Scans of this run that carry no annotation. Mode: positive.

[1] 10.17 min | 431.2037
strong (>30%): 119.0849 133.0639 135.0796
medium (5-30%): 134.0674
weak (<5%): 122.1457 189.2319 220.2766 351.6810 424.3449 427.8300

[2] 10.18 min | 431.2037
strong (>30%): 135.0007 297.0535 413.1472
medium (5-30%): 119.0243 133.0563 279.0829 280.0597 281.0973
weak (<5%): 298.1029 414.2813

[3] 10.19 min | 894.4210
strong (>30%): 859.4541 876.3606 877.3329 894.4318
medium (5-30%): 612.5156 634.6852 794.5761 838.4259 844.8022 858.7093

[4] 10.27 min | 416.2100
strong (>30%): 119.0260 120.0250
medium (5-30%): 126.9428 278.0407 295.0601 296.0741 398.1787
weak (<5%): 132.9892 277.0677 399.2501

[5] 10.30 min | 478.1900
strong (>30%): 119.0849 120.0880 133.0639 134.0722
medium (5-30%): 105.0691 106.0771 118.0772 121.0912 135.0747 180.0643

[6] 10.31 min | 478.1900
strong (>30%): 119.0238 120.0337 415.1816 432.1829 460.1747 461.1887
medium (5-30%): 251.1134 253.1083 281.0642 358.0747

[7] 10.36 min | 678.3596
strong (>30%): 661.3738
medium (5-30%): 493.2534 643.3835 660.2552
weak (<5%): 573.2949 604.2536 622.2726 632.3438 635.2189 642.3953

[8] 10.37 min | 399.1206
strong (>30%): 119.0363 297.1007 381.1971
medium (5-30%): 187.0790 213.0261 249.0773 285.0884 299.1218 329.1083 353.1563

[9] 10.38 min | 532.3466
strong (>30%): 221.1161 321.2042
medium (5-30%): 133.0641 173.0949 265.1418
weak (<5%): 118.9158 133.0849 135.0788 205.7794 359.2806

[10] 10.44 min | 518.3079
strong (>30%): 483.2732 500.2219 501.2406
medium (5-30%): 472.2039
weak (<5%): 424.1259 425.1669 462.1445 474.2390 482.3232 483.9005

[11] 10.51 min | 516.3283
strong (>30%): 499.2693
medium (5-30%): 137.9987 375.2204 415.1864 470.3045 481.3347 485.2610 486.2447 498.2599
weak (<5%): 460.2437

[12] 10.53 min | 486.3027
strong (>30%): 451.2375 468.2162 469.2325
medium (5-30%): 237.1518 238.1658 395.1995 413.2008 440.1767 450.1818 477.2812

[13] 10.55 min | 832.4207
strong (>30%): 437.3036 438.2692 647.6334 797.4388 814.3778 815.4499 832.4199
medium (5-30%): 355.2166 427.3191 788.3445

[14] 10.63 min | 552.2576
strong (>30%): 137.9754 534.2186
medium (5-30%): 119.9670 415.1663 516.2256 535.2933
weak (<5%): 418.1641 423.1088 479.2868 517.3106

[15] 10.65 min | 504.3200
strong (>30%): 469.2319 487.2551
medium (5-30%): 415.2618 416.2193 419.2550 430.1731 459.3256 486.2694
weak (<5%): 448.2086 468.2711

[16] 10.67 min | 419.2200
strong (>30%): 119.0397 120.0326 419.2152
medium (5-30%): 121.0224 283.0795 297.0788 298.0716 299.0819 401.1828
weak (<5%): 126.9689

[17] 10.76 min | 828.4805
strong (>30%): 629.5919 793.2804 810.3737 811.3192
medium (5-30%): 413.2590 414.2881 627.5978 628.6136 643.6082 775.4291

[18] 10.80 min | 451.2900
strong (>30%): 135.0796 209.1160 210.1194 219.1730 381.2579
medium (5-30%): 136.0828 265.1784 266.1813 277.1752 291.1910

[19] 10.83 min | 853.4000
strong (>30%): 437.1716 438.1703 439.1521
medium (5-30%): 654.5491 835.4059 836.4630
weak (<5%): 423.2286 453.2626 653.6094 818.4519

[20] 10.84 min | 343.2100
strong (>30%): 240.2309 269.1262
medium (5-30%): 233.1497
weak (<5%): 307.1881 324.2018 325.1806

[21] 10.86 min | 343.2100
strong (>30%): 240.1776 269.1036
medium (5-30%): 229.0579 325.1491
weak (<5%): 115.0317 241.0045 287.0801 297.1072 307.1367 326.9557

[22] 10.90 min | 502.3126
strong (>30%): 485.3025
medium (5-30%): 415.1638 429.2275 467.1935 484.3604
weak (<5%): 175.1157 337.1912 355.1993 413.2804 472.3308

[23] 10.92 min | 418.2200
strong (>30%): 119.0849 120.0882
medium (5-30%): 121.0916 159.0645 418.2249
weak (<5%): 110.0148 122.0943 138.0800 199.1082 391.3481

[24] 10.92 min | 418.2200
strong (>30%): 119.0352 120.0216 121.0256
medium (5-30%): 126.9786 279.0792 280.0645 296.0739 297.0555 298.0747 400.1865

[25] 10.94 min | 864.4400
strong (>30%): 653.5644 829.4001 846.3798 847.6100
medium (5-30%): 679.5811 763.5338 791.4159 804.5564 808.2254 818.3787

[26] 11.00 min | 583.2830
strong (>30%): 583.2836
medium (5-30%): 469.1407 489.1255 565.2830
weak (<5%): 209.0489 449.1260 470.0976 537.2471 553.2646 566.2264

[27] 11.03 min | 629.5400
strong (>30%): 341.2620 342.2696 343.2571 345.2467
medium (5-30%): 267.2061 271.1916 289.2025 611.3431 612.2746
weak (<5%): 555.4994

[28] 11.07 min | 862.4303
strong (>30%): 627.6566 677.5555 731.7314 799.5465 809.2346 826.6588 827.4666 835.4465 844.5812 845.4506

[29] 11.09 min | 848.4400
strong (>30%): 415.1331 416.1459 417.2307 747.5128
medium (5-30%): 432.2997 433.2520 649.6451 663.6899 830.3886 831.5021

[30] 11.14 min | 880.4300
strong (>30%): 793.5709 845.4697 862.2943 863.3172
medium (5-30%): 695.4806 817.3758 824.4302 834.3821 844.4333 850.3545

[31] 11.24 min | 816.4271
strong (>30%): 631.5667
medium (5-30%): 605.5536 629.5444 630.6019 781.4772 798.4938 799.5076 816.4349
weak (<5%): 617.4777 632.3289

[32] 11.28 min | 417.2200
strong (>30%): 119.0231 120.0191
medium (5-30%): 121.0401 126.9614 278.0514 279.0598 295.0736 296.0450 297.0550 399.1874

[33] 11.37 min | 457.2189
strong (>30%): 119.0342 439.1693
medium (5-30%): 132.9943 321.0660 337.0611
weak (<5%): 169.0081 199.0793 229.0421 259.0350 319.0554

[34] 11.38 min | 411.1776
strong (>30%): 132.9803 215.0506 261.0497 277.0726 393.2121
medium (5-30%): 119.0355 213.0277 243.0424 263.0685 365.2126

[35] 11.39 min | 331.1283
strong (>30%): 174.9470 230.9900 274.9894 313.1269
medium (5-30%): 83.0895 226.9675 249.0763 285.1212 303.1295 312.1752

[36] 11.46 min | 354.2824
strong (>30%): 103.0682 175.0451 337.1377
weak (<5%): 175.8437

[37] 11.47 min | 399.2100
strong (>30%): 119.0267 279.0415
medium (5-30%): 128.9565 132.9483 261.0532 263.0517 299.0887 381.1669
weak (<5%): 119.9014 353.1754

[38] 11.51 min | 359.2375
strong (>30%): 341.1568
medium (5-30%): 285.0981 299.2082 303.0944 313.1339 323.1607 327.0388 331.1621 340.1693 342.1552

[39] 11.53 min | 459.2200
strong (>30%): 119.0406 120.0405 385.1999 403.1914 441.2360 442.2002
medium (5-30%): 121.0362 323.1364 339.1032 413.1833

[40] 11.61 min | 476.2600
strong (>30%): 235.0631 459.2219
medium (5-30%): 420.2026 458.3650
weak (<5%): 119.0133 403.1969 417.1838 419.2352 430.1964 441.2515

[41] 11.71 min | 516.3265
strong (>30%): 499.3264
medium (5-30%): 373.1831 443.2560 460.2491 481.2490 498.3840 507.5049
weak (<5%): 337.2033 400.2086 470.2741

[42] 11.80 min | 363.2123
strong (>30%): 293.0998 307.0715 317.1938 333.1661 345.1668
medium (5-30%): 195.0698 249.1096 259.1169 263.0845 335.1937

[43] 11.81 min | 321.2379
strong (>30%): 251.0885 303.1555
medium (5-30%): 221.0959 261.0952 265.0907 275.1364 291.1966 293.1033
weak (<5%): 279.1026 285.1392

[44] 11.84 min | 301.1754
strong (>30%): 283.1498
medium (5-30%): 241.1720 243.1668 245.0931 255.1416 259.1463 265.1655 273.1353 282.1762
weak (<5%): 217.1470

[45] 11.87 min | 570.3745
strong (>30%): 552.2697 553.3217
medium (5-30%): 385.3064 423.0173 429.2439 483.2361 524.2610 535.3141 540.4166 561.3599

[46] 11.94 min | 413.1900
strong (>30%): 279.0816 395.1849
medium (5-30%): 119.0417 133.0085 225.0844 263.0856 341.1641 357.1422 367.1680
weak (<5%): 145.0754

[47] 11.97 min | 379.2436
strong (>30%): 279.1300 361.2098
medium (5-30%): 323.1351 349.2336
weak (<5%): 259.1399 261.1270 333.1910 343.1985 351.2240 362.1850

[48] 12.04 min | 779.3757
strong (>30%): 611.2669 761.3096 762.4111
medium (5-30%): 209.0166 594.6077 645.3213 719.5756 723.3178 735.4267 744.2734

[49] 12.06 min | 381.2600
strong (>30%): 185.0656 280.1432 363.2014
medium (5-30%): 279.1241 281.1277 325.1484 335.2052 345.2182 362.2362 364.1846

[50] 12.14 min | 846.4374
strong (>30%): 661.6148 811.4814 828.3053 829.4653
medium (5-30%): 562.2900 755.2047 783.3256 786.2571 793.4739 810.8249

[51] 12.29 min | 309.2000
strong (>30%): 221.0513 253.0947 277.0993
medium (5-30%): 114.9717 207.0772 263.1582 291.1548
weak (<5%): 161.0071 193.0690 281.1974

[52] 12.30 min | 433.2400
strong (>30%): 119.0507 415.2281 416.2094
medium (5-30%): 253.0750 283.1204 320.8777 322.9073 359.2026 363.1848 377.2015

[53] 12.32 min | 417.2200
strong (>30%): 119.0361 120.0451
medium (5-30%): 121.0471 126.9892 279.0697 296.0700 297.0892 361.2302 399.1969 400.2041

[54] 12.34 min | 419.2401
strong (>30%): 273.1189 301.1211 363.1388 371.1830 401.1845
medium (5-30%): 173.0098 245.0395 345.1829 373.1818 383.2084

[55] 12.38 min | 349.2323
strong (>30%): 249.1107 279.1312
medium (5-30%): 319.1902 321.2124 331.1918
weak (<5%): 179.0226 221.1093 261.1213

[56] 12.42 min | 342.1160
strong (>30%): 98.0345 133.0042 151.0591 248.0745 266.0589 323.1584 324.1683
medium (5-30%): 177.9803 193.0582 235.0559

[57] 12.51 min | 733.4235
strong (>30%): 319.1843
medium (5-30%): 221.0850 249.0787 715.3679 716.3634
weak (<5%): 183.9873 618.3337 677.3244 698.3563 703.3791

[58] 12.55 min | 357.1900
strong (>30%): 319.2136
medium (5-30%): 287.1004 320.1762 321.2020
weak (<5%): 217.0120 249.1173 285.1113 286.1134 301.1126 339.1662

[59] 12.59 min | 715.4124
strong (>30%): 319.1665
medium (5-30%): 221.0901 249.0743 319.7923 697.2815 698.3379
weak (<5%): 679.5391 680.4268 685.1389

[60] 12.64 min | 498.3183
strong (>30%): 421.1325 422.1308 480.2172 481.2269
medium (5-30%): 272.1147 273.1264 357.2978 452.1649 462.1924 463.1373

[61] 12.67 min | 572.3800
strong (>30%): 555.3947
medium (5-30%): 512.4178 537.3811 542.3056 554.3027
weak (<5%): 387.2756 431.3290 516.2904 517.2731 526.4032

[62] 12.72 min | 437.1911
strong (>30%): 353.2039 404.1146 405.1378 419.2147
medium (5-30%): 367.1822 381.1418 391.2515 401.0410 402.2902 420.2330

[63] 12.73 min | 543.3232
strong (>30%): 233.1493
medium (5-30%): 133.0638 263.1602 465.2918 495.3010
weak (<5%): 119.0836 160.9521 221.1476 251.1576 525.3068

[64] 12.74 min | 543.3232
strong (>30%): 495.3191 513.3345 525.3197
medium (5-30%): 526.2771 534.7588 543.3168
weak (<5%): 483.2275 497.2548 507.2522 508.2891

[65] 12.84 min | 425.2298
strong (>30%): 119.0629
medium (5-30%): 133.0009 141.0611 151.0187 161.0925 187.0729 215.0765 233.0870 275.1243 291.1128

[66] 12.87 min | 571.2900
strong (>30%): 135.0065 285.1040 286.0988 287.1078 325.1384 326.1358 327.1447 328.1459 329.1671
medium (5-30%): 136.0167

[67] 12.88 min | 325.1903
strong (>30%): 135.0235 269.0766
medium (5-30%): 173.0423 307.1526
weak (<5%): 269.9833 279.0958 281.1209 283.1370 289.1412 293.1276

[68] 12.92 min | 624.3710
strong (>30%): 533.2662 551.2054 589.3116 606.3120 607.3227
medium (5-30%): 182.1245 425.3459 439.3294 495.1868 578.2561

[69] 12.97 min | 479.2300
strong (>30%): 461.1374 462.1571
medium (5-30%): 227.0592 228.0403 405.2016 409.2662 423.1826 433.2146 443.2139 470.5103

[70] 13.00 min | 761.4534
strong (>30%): 319.1781 744.4566
medium (5-30%): 184.0043 221.1187 249.0878 676.2650 701.4410 725.4616 726.4185 743.3395

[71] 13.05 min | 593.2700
strong (>30%): 547.3188 563.1733 575.3038 576.2462
medium (5-30%): 411.2841 533.2790 537.2784 557.2062 584.2732 585.0150

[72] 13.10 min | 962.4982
strong (>30%): 493.2463 777.4092 945.4423
weak (<5%): 209.1496 737.4280 778.3552

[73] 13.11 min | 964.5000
strong (>30%): 493.2810 494.2509 495.3502 778.4147 779.4303 947.5259 964.5038
medium (5-30%): 777.5162 929.4319 946.5622

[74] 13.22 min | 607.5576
strong (>30%): 589.2814 590.3575
medium (5-30%): 407.1763 499.1404 513.2288 551.1928 561.3427 572.2963 577.4207 591.3353

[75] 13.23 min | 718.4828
strong (>30%): 701.4755
medium (5-30%): 184.0341 683.4203 700.4557 710.1913
weak (<5%): 577.6545 658.6438 673.6857 680.3774 682.3332

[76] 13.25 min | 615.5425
strong (>30%): 312.2572 433.3426 479.2319 598.3364
medium (5-30%): 286.2362 304.2564 330.2705 356.2676 585.1597 597.3450

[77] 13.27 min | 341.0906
strong (>30%): 285.1049 323.1587
medium (5-30%): 173.0781 209.0652 281.1182 284.1170 295.1677 296.1896 322.2174 341.0941

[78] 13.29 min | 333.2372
strong (>30%): 233.1160 263.1322 315.1851
medium (5-30%): 249.1388 277.0994 287.2375 297.1868 303.1874 305.1375 314.2582

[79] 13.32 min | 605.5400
strong (>30%): 304.2563
medium (5-30%): 265.2709 267.2416 302.2232 352.1890 531.4180 575.3239 587.3398 588.3062 589.3907

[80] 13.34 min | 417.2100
strong (>30%): 119.0410 120.0356 399.2124
medium (5-30%): 121.0437 279.0807 296.0735 297.0791 361.1248 371.2015 398.2764

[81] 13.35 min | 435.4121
strong (>30%): 379.0985 417.2225
medium (5-30%): 132.0553 158.8831 304.2502 322.8805 389.1566 399.2122 403.1110 418.2202

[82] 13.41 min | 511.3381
strong (>30%): 315.2371 455.2823 481.3956 493.3321 494.3531
medium (5-30%): 135.0029 227.0771 465.3995 475.3244 502.9337

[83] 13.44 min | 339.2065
strong (>30%): 283.1083
medium (5-30%): 239.0782 277.1473 295.1302 303.1959 321.1838
weak (<5%): 253.1721 269.0898 279.1237 283.9691

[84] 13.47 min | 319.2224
strong (>30%): 249.1166
medium (5-30%): 221.1305 263.1107 291.1746 301.1507
weak (<5%): 237.1417 250.1359 262.1501 273.1656 300.2106

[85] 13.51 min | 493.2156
strong (>30%): 471.7850 475.2657
medium (5-30%): 135.0060 184.0024 209.0325 325.1199 430.6989 474.2804 476.1851 477.0110

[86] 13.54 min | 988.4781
strong (>30%): 493.2433 519.2297 803.3747 928.6006 971.5417
medium (5-30%): 569.3696 737.4003 970.5796
weak (<5%): 235.0126 927.5951

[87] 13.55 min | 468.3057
strong (>30%): 184.0335 450.2744
medium (5-30%): 451.2319

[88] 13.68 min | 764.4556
strong (>30%): 271.0222 729.3619 747.4900
medium (5-30%): 156.9653 385.0483 704.4688
weak (<5%): 229.0713 403.2153 499.3259 687.3512

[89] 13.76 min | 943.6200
strong (>30%): 133.0851 247.2039 291.2297
medium (5-30%): 117.0902 131.0693 147.0790 177.1101 248.2068 292.2338 943.6187

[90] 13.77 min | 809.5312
strong (>30%): 133.0852 247.2043 291.2303
medium (5-30%): 121.0642 131.0697 147.0794 149.0951 163.1108 165.0902 177.1114

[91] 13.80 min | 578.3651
strong (>30%): 324.1601 560.3248 561.3273
medium (5-30%): 281.1193 325.1608 522.2857 543.3480
weak (<5%): 195.1371 548.3623 569.2250

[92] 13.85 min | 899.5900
strong (>30%): 133.0851 247.2037 291.2295 292.2332 899.5886
medium (5-30%): 90.0627 131.0695 134.0881 177.1112 248.2067

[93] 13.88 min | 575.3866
strong (>30%): 103.0383 133.0851 165.0900 233.1884 277.2152
medium (5-30%): 121.0641 177.1110 209.1158 481.0556 499.0655

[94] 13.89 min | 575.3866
strong (>30%): 558.3359
medium (5-30%): 515.3629
weak (<5%): 503.9240 545.1648 557.4124 559.0610 566.7077

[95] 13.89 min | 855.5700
strong (>30%): 133.0850 247.2039 291.2302 292.2334
medium (5-30%): 121.0639 131.0693 147.0795 177.1112 248.2074 855.5620

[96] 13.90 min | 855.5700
strong (>30%): 795.5265 837.5571 838.5213
medium (5-30%): 794.5817
weak (<5%): 291.1696 335.2117 353.1799 793.5715 796.1425 839.2266

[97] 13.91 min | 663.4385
strong (>30%): 133.0852 165.0897 233.1887 277.2147
medium (5-30%): 103.0387 121.0643 147.0797 175.0971 177.1115 209.1150

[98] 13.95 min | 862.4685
strong (>30%): 827.4450
medium (5-30%): 677.5396 844.4341 845.4390
weak (<5%): 493.3395 726.3956 775.4645 789.5427 809.5273 826.3004

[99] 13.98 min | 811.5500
strong (>30%): 751.5146 794.5524
medium (5-30%): 750.6454 793.6063
weak (<5%): 291.1659 292.2700 706.5003 749.5838 752.1890 795.6979

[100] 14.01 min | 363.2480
strong (>30%): 303.2354
medium (5-30%): 293.1642 331.2196 345.1922
weak (<5%): 233.1387 263.1250 307.1187 333.3101

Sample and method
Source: Homo sapiens
Mass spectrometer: LTQ Orbitrap Velos
Preparation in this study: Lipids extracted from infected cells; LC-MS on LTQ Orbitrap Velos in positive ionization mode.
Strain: 2B4
Time: 12 h post-infection
Material: cells
Treatment: mock infection
Dose: MOI 5
Method: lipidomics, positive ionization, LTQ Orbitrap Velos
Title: Lipidomics charactarization of SARS infected 2B4 cells positive ionization
